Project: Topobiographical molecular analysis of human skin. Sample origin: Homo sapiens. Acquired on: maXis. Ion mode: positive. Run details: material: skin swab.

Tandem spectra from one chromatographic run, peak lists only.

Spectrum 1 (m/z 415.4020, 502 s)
95.088 51
124.121 60
141.062 47
143.084 49
145.102 56
149.132 60
157.100 51
162.106 47
175.112 100
267.009 51
280.262 49
335.249 47
397.429 53
398.429 49

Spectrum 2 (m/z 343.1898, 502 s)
105.034 29
106.037 10
163.075 100
163.959 8
164.078 16
261.107 4
269.050 7
325.205 6

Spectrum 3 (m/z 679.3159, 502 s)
337.104 48
338.104 16
365.135 100
366.139 26
367.141 8

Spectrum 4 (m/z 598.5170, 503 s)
99.084 28
157.122 49
215.170 35
233.177 41
264.174 28
291.214 35
320.764 34
365.128 66
584.240 29
589.933 100
590.445 38
590.940 92
592.417 52
596.482 37

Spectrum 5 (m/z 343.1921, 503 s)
105.033 35
106.035 12
159.035 6
163.075 100
164.078 9
165.085 7
220.992 6
241.244 7
285.032 6
311.229 6

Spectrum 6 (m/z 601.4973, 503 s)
115.075 19
261.109 25
365.136 55
366.136 20
473.864 15
531.885 15
589.941 29
590.441 53
590.943 33
592.416 18
598.447 59
598.956 100
599.449 43
599.961 28

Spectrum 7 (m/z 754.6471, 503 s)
115.113 34
173.153 93
214.155 32
231.195 48
233.173 34
243.175 28
269.719 34
272.195 28
289.239 26
298.738 27
347.276 21
751.572 90
752.073 100
752.573 42

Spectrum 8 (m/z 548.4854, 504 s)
115.112 36
117.089 36
173.154 43
231.198 20
232.193 24
269.718 23
298.733 25
337.105 22
423.831 21
539.913 100
540.412 44
540.917 29
542.384 54
542.893 31

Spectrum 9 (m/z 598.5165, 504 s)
157.122 22
261.112 18
293.203 16
348.761 16
365.131 23
385.894 14
427.355 14
463.338 16
589.934 100
590.435 46
590.945 21
591.441 22
592.411 21
596.521 22

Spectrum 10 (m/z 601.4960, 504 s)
115.075 21
157.123 36
215.161 28
365.135 89
366.132 22
563.366 20
589.942 48
590.435 33
590.934 23
592.927 21
598.454 99
598.959 85
599.461 100
599.952 29

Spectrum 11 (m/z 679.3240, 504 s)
337.104 52
338.107 16
365.137 100
366.139 28
367.145 10

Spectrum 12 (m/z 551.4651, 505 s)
173.155 27
175.134 27
272.197 23
277.215 21
296.222 25
539.917 76
540.417 51
540.914 22
542.391 28
542.893 28
548.427 100
548.929 76
549.431 46
549.930 27

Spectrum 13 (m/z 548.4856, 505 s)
115.111 10
173.154 32
231.196 10
233.173 19
243.175 9
269.718 21
272.192 10
298.738 12
330.240 10
539.914 100
540.417 65
540.916 29
542.391 27
542.892 16

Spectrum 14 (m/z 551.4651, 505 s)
115.113 23
173.153 36
214.155 21
243.175 21
298.738 24
539.913 50
540.414 90
540.915 29
542.395 31
542.892 42
548.430 90
548.929 100
549.428 35
549.932 27

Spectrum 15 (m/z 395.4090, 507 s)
105.069 82
109.101 71
119.084 48
131.085 88
133.101 100
145.100 59
147.119 61
159.116 71
171.116 40
213.162 42
255.211 57
275.274 53
289.288 60
337.100 46

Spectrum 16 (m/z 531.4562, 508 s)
115.111 48
117.090 46
173.153 100
174.159 22
175.132 58
231.195 23
232.178 10
233.176 48
291.219 30
349.256 28
367.270 10
407.298 16
465.341 15
523.386 14

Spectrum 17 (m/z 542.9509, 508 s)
115.111 42
117.090 31
173.152 100
214.153 25
231.195 54
233.174 29
241.198 30
243.176 32
269.720 50
272.195 30
301.219 24
539.913 86
540.415 89
540.915 34

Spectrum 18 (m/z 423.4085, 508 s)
105.071 26
109.100 38
135.117 29
175.147 25
191.176 23
201.164 32
205.194 30
217.191 21
219.178 24
271.249 31
327.269 100
328.273 46
337.106 28
339.268 43

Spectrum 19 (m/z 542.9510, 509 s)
115.111 44
117.090 28
173.153 100
214.154 51
231.195 53
233.176 41
243.175 32
269.720 25
272.198 28
289.238 24
298.740 26
539.913 83
540.416 74
540.917 35

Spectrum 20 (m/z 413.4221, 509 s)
105.070 36
107.089 39
109.102 24
147.113 24
159.119 26
161.128 28
165.128 24
192.187 24
255.206 47
261.254 27
395.366 100
396.370 39
396.433 28
397.364 29

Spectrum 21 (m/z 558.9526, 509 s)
115.113 48
144.978 24
173.153 60
231.198 43
232.184 38
247.069 21
259.179 23
423.197 29
550.371 100
550.878 91
551.379 38
551.885 31
553.932 40
555.387 33

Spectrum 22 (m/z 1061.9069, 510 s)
115.073 9
115.111 16
173.153 100
174.156 18
175.130 16
231.195 79
232.198 21
233.173 25
249.206 14
289.238 40
290.242 11
347.277 30
405.324 15
407.302 10

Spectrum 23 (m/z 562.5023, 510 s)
115.113 24
173.153 77
251.154 30
307.090 24
542.886 21
550.882 22
551.381 51
553.932 100
554.434 97
558.893 44
559.397 100
559.893 68
560.359 49
560.387 57

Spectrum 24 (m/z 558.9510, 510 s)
115.111 37
173.153 38
209.028 18
231.054 17
251.166 22
262.252 27
309.199 31
477.359 20
550.377 100
550.874 53
551.375 29
553.927 60
554.436 19
555.389 26

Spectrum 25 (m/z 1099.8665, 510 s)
235.089 58
319.234 70
360.920 58
365.135 64
377.959 61
441.200 61
553.382 100
649.785 58
799.353 61
876.509 58
1057.354 58
1084.794 51
1096.283 70

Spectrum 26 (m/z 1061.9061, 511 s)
115.109 21
117.092 11
173.153 100
174.156 11
175.131 11
231.195 67
232.199 12
233.173 9
289.239 31
290.241 9
291.214 10
307.249 11
347.277 20
405.321 9

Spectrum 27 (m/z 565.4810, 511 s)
117.091 20
149.035 13
173.154 23
231.198 13
539.916 17
540.412 22
554.428 15
554.934 15
561.868 23
562.373 29
562.441 78
562.944 100
563.441 49
563.943 13

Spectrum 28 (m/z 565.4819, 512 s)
117.089 9
173.154 9
539.907 10
540.421 15
540.917 13
553.918 11
554.430 11
561.864 15
562.371 12
562.444 52
562.870 13
562.939 100
563.444 28
563.944 14

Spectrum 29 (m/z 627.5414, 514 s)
157.122 64
175.135 55
235.162 48
618.968 76
619.467 100
619.977 83
620.479 64
621.432 40
622.449 45
624.462 39
624.539 49
624.944 41
625.454 35
625.531 38

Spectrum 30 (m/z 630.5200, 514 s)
157.119 27
293.212 14
313.274 16
560.746 13
599.612 18
616.515 13
618.961 37
619.465 41
619.958 28
621.440 16
627.474 79
627.975 100
628.469 59
628.971 61

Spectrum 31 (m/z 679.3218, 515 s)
283.264 6
337.104 50
338.106 19
365.135 100
366.138 25
367.140 6

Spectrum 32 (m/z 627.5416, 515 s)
117.092 47
157.121 100
175.131 50
233.174 42
291.221 93
365.139 46
429.283 46
469.323 55
619.464 100
620.461 49
621.432 51
621.942 58
622.920 43
624.536 61

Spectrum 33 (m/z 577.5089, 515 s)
115.110 40
117.090 30
175.133 27
261.112 34
269.717 30
277.217 28
337.106 77
338.108 26
365.134 26
568.932 100
569.438 65
569.938 42
571.908 49
572.915 30

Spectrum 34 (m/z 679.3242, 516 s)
337.103 48
338.107 13
365.135 100
366.137 24
367.141 7

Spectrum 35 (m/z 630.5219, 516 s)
115.116 9
117.088 16
157.122 24
158.127 10
311.278 9
319.757 9
365.135 11
553.378 9
618.974 23
619.466 22
627.476 100
627.976 63
628.472 42
628.985 14

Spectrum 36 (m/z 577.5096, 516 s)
115.110 11
173.153 60
214.155 19
231.193 13
243.176 13
261.107 17
269.718 14
298.742 20
337.106 32
365.131 17
568.936 100
569.439 68
569.939 24
571.410 25

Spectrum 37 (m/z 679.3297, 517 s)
283.263 5
337.105 41
338.107 13
365.135 100
366.139 19

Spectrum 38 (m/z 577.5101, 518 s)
115.111 21
117.090 15
173.153 38
231.195 14
233.172 15
269.717 12
272.192 16
298.739 23
337.108 19
568.932 100
569.435 69
569.938 30
571.413 34
571.911 18

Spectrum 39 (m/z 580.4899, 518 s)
115.112 24
173.153 26
269.718 17
298.738 19
568.931 33
569.437 57
569.934 25
570.432 12
571.412 32
571.911 16
577.449 66
577.950 100
578.450 43
578.950 23

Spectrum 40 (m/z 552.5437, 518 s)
115.112 59
117.094 21
173.153 72
174.155 27
185.133 57
214.154 59
231.193 47
233.176 26
243.176 63
347.282 23
535.456 100
536.465 22
542.883 26
550.895 25

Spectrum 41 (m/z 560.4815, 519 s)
115.111 36
117.090 18
173.153 100
174.155 20
175.134 45
231.197 14
233.175 59
291.215 28
292.218 14
337.107 22
349.260 45
465.339 15
466.333 14
523.385 20

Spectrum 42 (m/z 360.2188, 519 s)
105.034 32
163.075 100
164.079 11

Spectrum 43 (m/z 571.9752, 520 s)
115.112 61
117.091 30
173.153 100
214.155 35
231.196 42
233.175 26
243.176 23
269.719 30
270.222 21
298.738 21
301.217 23
568.934 88
569.433 74
569.936 41

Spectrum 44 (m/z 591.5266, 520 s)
173.150 38
337.107 38
568.935 35
571.902 31
580.398 34
582.949 96
583.451 41
587.916 51
588.412 81
588.908 100
589.400 58
589.413 41
589.879 37
589.930 33

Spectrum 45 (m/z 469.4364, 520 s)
239.149 100
261.103 54
303.152 59
362.221 62
366.121 62
376.357 51
425.388 49
431.354 49
437.367 69
467.322 59

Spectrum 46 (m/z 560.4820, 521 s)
115.112 34
117.090 38
173.154 100
174.156 11
175.132 47
176.136 5
231.194 29
232.191 5
233.174 49
289.235 6
291.216 22
349.260 12
407.300 11
465.344 6

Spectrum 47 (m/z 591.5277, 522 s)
115.112 18
117.092 19
173.153 33
347.277 16
569.953 19
579.896 18
580.403 23
582.952 46
583.446 58
583.962 23
587.909 71
588.412 94
588.908 100
589.392 45

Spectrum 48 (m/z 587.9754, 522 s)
117.091 33
173.153 98
231.194 22
249.063 23
251.160 24
280.187 26
481.239 20
579.400 100
579.897 38
580.398 33
582.947 49
583.449 23
584.397 34
584.911 29

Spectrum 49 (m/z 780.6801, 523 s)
115.111 59
117.091 93
118.094 30
173.153 100
175.133 22
214.153 29
231.194 30
233.175 30
270.229 18
365.133 25
366.137 18
427.295 27
485.334 19
772.577 20

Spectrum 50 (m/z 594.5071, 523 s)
173.153 12
233.173 8
568.935 14
569.434 7
582.951 13
583.454 15
583.955 8
590.896 17
591.388 16
591.464 100
591.890 20
591.966 88
592.467 66
592.966 20

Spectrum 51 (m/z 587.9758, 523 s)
115.111 20
173.152 69
231.197 22
568.931 26
579.400 100
579.901 61
580.407 20
580.904 25
582.948 46
583.444 34
584.410 81
584.910 45
584.944 22
585.403 28

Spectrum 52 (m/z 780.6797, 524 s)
101.094 28
115.110 59
117.091 32
173.153 100
175.130 28
176.137 27
231.196 43
255.237 32
291.222 29
429.281 25
583.406 29
772.077 41
772.576 26
778.532 25

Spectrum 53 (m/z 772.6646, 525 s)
115.113 49
117.092 80
173.155 100
174.158 25
175.133 34
231.192 31
233.173 28
269.716 37
298.741 31
349.251 37
356.784 28
385.805 27
540.420 33
735.057 26

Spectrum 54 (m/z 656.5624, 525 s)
129.071 44
215.181 47
280.086 46
338.107 78
339.106 90
339.294 47
582.401 100
582.907 78
583.404 59
599.372 49
602.526 61
647.973 49
648.485 59
653.529 47

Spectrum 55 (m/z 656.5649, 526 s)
115.077 75
117.093 85
195.139 51
215.165 87
337.102 78
338.108 53
339.116 96
340.121 64
403.245 58
582.896 91
647.978 100
648.479 69
648.977 71
653.861 53

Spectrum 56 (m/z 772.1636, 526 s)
115.110 26
117.090 51
173.152 100
175.133 23
231.195 40
232.200 32
233.175 37
298.735 30
308.246 25
328.257 22
336.769 25
337.104 29
347.275 27
407.301 24

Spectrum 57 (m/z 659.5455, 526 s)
117.090 24
206.144 18
290.726 26
337.107 24
371.240 22
582.406 44
583.416 22
583.879 18
647.973 30
648.478 33
656.495 82
656.995 100
657.498 78
657.995 27

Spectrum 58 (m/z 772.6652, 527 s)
115.111 75
117.090 99
173.155 100
175.131 46
231.196 53
232.197 40
233.175 39
269.714 31
289.239 28
291.217 34
298.735 27
327.760 34
414.826 36
473.362 32

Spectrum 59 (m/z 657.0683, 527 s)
115.075 28
117.094 38
157.123 84
215.170 28
337.103 58
338.107 30
339.283 29
363.247 30
365.138 53
403.249 32
456.694 30
582.914 31
647.990 100
648.464 44

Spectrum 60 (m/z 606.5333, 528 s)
115.110 34
117.094 22
173.154 23
243.173 17
261.109 34
262.117 22
327.759 18
347.275 21
365.133 41
366.141 20
597.953 100
598.456 89
598.946 21
600.427 37

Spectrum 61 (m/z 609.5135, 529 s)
115.111 17
117.089 10
173.151 16
231.193 9
298.737 9
597.957 28
598.457 28
600.432 18
600.936 10
601.430 12
606.468 75
606.969 100
607.469 58
607.971 24

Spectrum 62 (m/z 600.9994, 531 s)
115.112 33
117.091 19
173.154 62
231.194 39
233.175 20
269.720 49
270.224 24
298.738 20
299.237 17
347.276 19
365.137 39
597.953 36
598.457 100
598.951 50

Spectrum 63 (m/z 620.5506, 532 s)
173.153 56
175.135 27
231.197 36
337.102 27
611.970 30
612.475 58
612.976 63
616.926 100
617.429 70
617.783 27
617.928 68
618.411 26
618.480 34
618.927 44

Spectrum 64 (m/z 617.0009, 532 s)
115.111 48
117.090 53
175.139 55
233.175 38
335.217 39
582.414 46
608.418 98
608.925 67
611.965 100
612.471 74
613.434 49
613.486 46
614.476 43
615.463 47

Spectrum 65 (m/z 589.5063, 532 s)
115.075 13
115.112 43
117.090 33
173.153 100
175.133 34
231.194 37
232.197 12
233.174 55
289.241 16
291.217 24
349.258 29
407.299 18
465.333 21
523.383 13

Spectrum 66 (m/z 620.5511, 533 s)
117.091 22
173.155 25
233.174 22
597.954 21
598.455 18
608.920 29
609.429 22
611.963 18
612.476 36
616.931 63
617.435 100
617.789 17
617.932 85
618.440 45

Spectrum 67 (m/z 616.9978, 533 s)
115.112 38
117.091 30
173.153 75
174.159 25
269.245 30
309.202 32
365.138 32
608.415 88
608.912 100
609.419 47
611.978 60
612.441 28
613.425 60
615.416 27

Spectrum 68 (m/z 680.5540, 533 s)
327.079 12
337.104 62
338.110 10
365.135 100
366.141 30
367.138 8
383.139 22
384.146 7
439.202 16
440.205 6
495.265 10
663.451 43
664.457 21
665.461 5

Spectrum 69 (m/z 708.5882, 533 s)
327.077 9
365.138 100
366.139 25
367.140 6
383.141 13
384.142 7
439.202 10
440.209 7
495.267 9
607.386 4
608.386 4
663.451 18
664.458 14
665.454 5

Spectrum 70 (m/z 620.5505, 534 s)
117.093 14
173.153 44
231.195 24
365.129 14
597.955 22
608.912 29
611.966 42
612.475 25
616.932 89
617.434 100
617.929 49
618.434 68
618.484 14
618.942 15

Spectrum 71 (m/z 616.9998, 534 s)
115.112 40
173.153 78
337.099 44
597.955 43
598.482 41
608.419 100
608.918 89
609.423 52
609.930 36
611.975 40
612.473 68
613.428 43
613.929 44
614.449 48

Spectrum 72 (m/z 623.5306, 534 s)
115.112 8
173.154 12
337.104 7
365.128 7
597.953 12
598.462 7
612.972 8
619.909 9
620.414 10
620.484 77
620.910 8
620.984 100
621.486 65
621.991 15

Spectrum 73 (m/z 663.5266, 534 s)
147.117 18
185.139 27
251.044 20
327.077 93
328.080 44
383.139 97
384.144 32
439.203 46
440.204 49
496.274 22
551.324 32
607.393 100
608.388 53
650.657 20

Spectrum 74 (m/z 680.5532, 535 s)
327.078 26
337.104 37
338.107 9
365.136 99
366.138 26
383.140 50
384.144 21
439.204 40
440.208 12
495.268 13
611.424 13
663.453 100
664.456 44
665.457 11

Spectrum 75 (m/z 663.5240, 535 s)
159.140 14
251.046 17
307.107 17
327.076 100
328.078 16
383.139 62
384.145 13
439.206 27
551.320 16
552.324 14
607.392 32
608.391 17
609.381 13
611.422 16

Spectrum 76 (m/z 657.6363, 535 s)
228.145 7
231.155 7
339.289 100
340.295 17
357.296 23
603.536 57
604.536 43
605.530 7
610.924 8
611.422 19
612.928 12
621.530 14
622.539 10
639.560 16

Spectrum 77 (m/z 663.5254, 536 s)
251.051 18
327.079 78
328.083 27
329.085 13
383.139 100
384.144 23
439.205 37
440.204 20
441.212 15
551.327 23
552.316 16
607.391 92
608.398 28
610.423 22

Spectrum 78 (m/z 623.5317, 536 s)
117.090 10
173.157 11
175.129 9
597.958 10
598.458 20
611.970 10
612.474 14
619.913 26
620.415 11
620.483 100
620.908 16
620.985 92
621.488 73
621.989 15

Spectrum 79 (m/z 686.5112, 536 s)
117.092 39
157.121 100
177.120 27
261.705 46
322.222 27
351.749 27
465.347 27
609.410 28
611.426 88
611.925 48
612.425 32
665.458 32
677.495 31
684.560 27

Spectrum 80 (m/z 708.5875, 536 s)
307.110 5
327.083 10
365.135 100
366.139 18
383.143 28
439.203 31
440.206 10
495.264 23
496.274 7
608.375 6
611.429 5
663.456 40
664.457 19
665.456 9

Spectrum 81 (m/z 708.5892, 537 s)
327.078 38
328.085 16
365.135 100
366.139 27
367.141 13
383.143 57
384.142 25
439.202 64
440.212 16
495.266 36
611.419 15
663.452 69
664.457 41
665.462 16

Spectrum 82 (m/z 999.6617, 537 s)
337.105 100
338.109 18
685.435 20
686.439 6

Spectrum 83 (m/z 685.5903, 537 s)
157.122 40
175.136 39
383.133 32
496.265 86
497.274 47
609.387 56
611.416 59
611.927 52
664.450 59
665.464 100
667.477 41
677.504 34
679.472 33
683.498 36

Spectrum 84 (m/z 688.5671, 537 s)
115.075 5
231.125 4
348.772 4
611.427 5
611.922 7
612.425 5
677.498 9
685.437 100
685.512 20
686.018 21
686.440 71
686.510 13
687.009 12
688.564 4

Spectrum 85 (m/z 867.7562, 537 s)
107.965 22
115.113 32
117.095 34
173.151 100
175.133 25
231.194 29
233.175 29
311.306 23
371.243 30
785.551 29
786.043 29
864.688 21
865.667 24
865.708 21

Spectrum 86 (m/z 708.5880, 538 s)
251.045 9
327.077 30
365.136 85
366.138 24
383.139 48
384.142 9
439.203 58
440.203 15
495.263 37
496.269 8
608.390 8
663.454 100
664.452 45
665.458 8

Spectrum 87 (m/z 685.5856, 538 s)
175.134 34
365.139 40
495.249 33
496.274 33
497.268 58
553.336 100
609.392 49
611.418 52
611.927 35
665.457 99
666.469 46
667.464 50
677.003 34
677.996 38

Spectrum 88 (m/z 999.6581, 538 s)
337.103 100
338.107 21
339.104 5
685.432 16
686.435 10
687.438 6

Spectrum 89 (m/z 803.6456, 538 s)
112.084 18
141.113 100
142.109 19
233.178 10
386.463 7
439.215 7
440.206 8
495.268 16
611.919 11
612.453 7
663.425 8
733.499 18
734.507 8
801.521 8

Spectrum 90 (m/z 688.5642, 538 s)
157.121 7
611.424 6
611.935 4
676.999 5
685.437 100
685.517 11
686.014 15
686.438 75
686.516 10
687.015 6

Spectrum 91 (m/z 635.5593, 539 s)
115.111 80
131.084 31
173.151 85
233.179 64
293.202 35
299.242 32
328.260 31
395.373 60
445.319 36
552.433 32
626.984 77
627.479 100
629.458 51
633.417 63
